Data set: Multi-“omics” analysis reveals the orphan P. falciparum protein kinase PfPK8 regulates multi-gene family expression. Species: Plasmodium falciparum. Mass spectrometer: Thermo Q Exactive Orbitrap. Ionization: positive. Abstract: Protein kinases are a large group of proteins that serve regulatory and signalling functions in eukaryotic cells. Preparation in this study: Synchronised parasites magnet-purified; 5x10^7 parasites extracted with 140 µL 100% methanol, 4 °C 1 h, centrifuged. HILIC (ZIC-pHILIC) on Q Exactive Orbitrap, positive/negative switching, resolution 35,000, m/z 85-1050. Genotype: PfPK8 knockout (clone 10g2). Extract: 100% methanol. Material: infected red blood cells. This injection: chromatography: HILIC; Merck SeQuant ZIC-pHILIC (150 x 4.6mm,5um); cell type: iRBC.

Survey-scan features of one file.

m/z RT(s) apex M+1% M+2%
845.738 479 1.5e5 - -
765.610 479 1.3e5 - -
745.557 480 1.4e6 - -
144.982 480 9.6e5 - -
310.139 480 8.2e5 - -
865.579 480 6.0e5 - -
876.799 480 4.1e5 - -
837.547 480 3.2e5 - -
717.526 481 5.9e5 - -
606.552 481 4.1e5 38 -
898.784 481 2.7e5 - -
453.276 481 2.3e5 - -
778.570 481 1.8e5 - -
706.536 482 2.7e5 - -
87.840 482 2.5e5 - -
227.677 482 2.4e5 - -
780.590 482 1.7e5 - -
443.268 482 1.5e5 - -
904.589 482 1.4e5 - -
690.344 482 1.3e5 - -
720.546 483 1.4e6 - -
880.590 483 6.3e5 58 -
87.624 483 3.9e5 - -
808.585 483 3.4e5 - -
799.668 483 2.3e5 - -
90.521 483 1.9e5 - -
226.143 483 1.7e5 - -
183.101 483 1.5e5 - -
836.615 483 1.5e5 - -
802.626 483 1.5e5 - -
690.439 483 1.4e5 - -
227.128 483 1.4e5 - -
91.054 483 1.3e5 - -
771.571 484 2.6e5 - -
315.283 484 1.5e5 - -
787.533 484 1.4e5 - -
200.097 485 2.0e5 - -
730.534 485 1.8e5 - -
577.515 486 5.1e5 - -
741.525 486 2.2e5 - -
269.161 487 1.0e6 - -
605.548 487 9.0e5 - -
276.196 487 2.6e5 - -
90.409 487 2.5e5 - -
206.139 487 1.7e5 - -
311.143 487 1.4e5 - -
636.604 487 1.3e5 - -
134.027 488 6.2e5 - -
854.575 488 5.8e5 - -
793.563 488 2.5e5 - -
404.201 488 2.2e5 - -
453.319 488 2.1e5 - -
246.170 488 1.7e5 - -
133.072 488 1.4e5 - -
863.563 488 1.3e5 - -
872.769 489 2.6e5 - -
113.059 489 1.3e5 - -
884.613 489 4.0e5 - -
814.557 489 3.8e5 - -
776.545 489 2.9e5 - -
786.528 489 2.9e5 - -
578.522 489 2.2e5 - -
1030.802 489 2.1e5 - -
660.556 489 1.5e5 - -
768.553 490 1.1e6 - -
403.197 490 8.3e5 - -
418.201 490 7.2e5 - -
766.537 490 4.4e5 - -
87.624 490 3.2e5 - -
636.555 490 2.7e5 - -
900.799 490 2.4e5 - -
538.251 490 1.8e5 - -
202.144 490 1.3e5 - -
763.531 491 3.2e5 - -
334.188 491 2.3e5 - -
642.600 491 2.1e5 - -
152.070 491 2.1e5 - -
851.788 491 1.6e5 - -
235.913 491 1.5e5 - -
371.203 491 1.4e5 - -
447.187 491 1.4e5 - -
690.506 492 4.8e5 - -
902.815 492 1.9e5 - -
212.112 492 1.6e5 - -
733.556 493 7.1e5 - -
614.567 493 2.4e5 - -
878.811 493 1.6e5 - -
814.568 494 3.5e5 62 -
189.114 494 1.3e5 - -
225.160 494 1.3e5 - -
901.803 494 1.2e5 - -
279.134 495 2.2e5 - -
262.118 495 1.8e5 - -
251.070 495 1.8e5 - -
626.571 495 1.6e5 - -
531.256 496 7.5e5 33 -
340.224 496 3.2e5 - -
526.873 496 2.5e5 - -
693.526 497 2.2e5 - -
616.408 497 1.7e5 - -
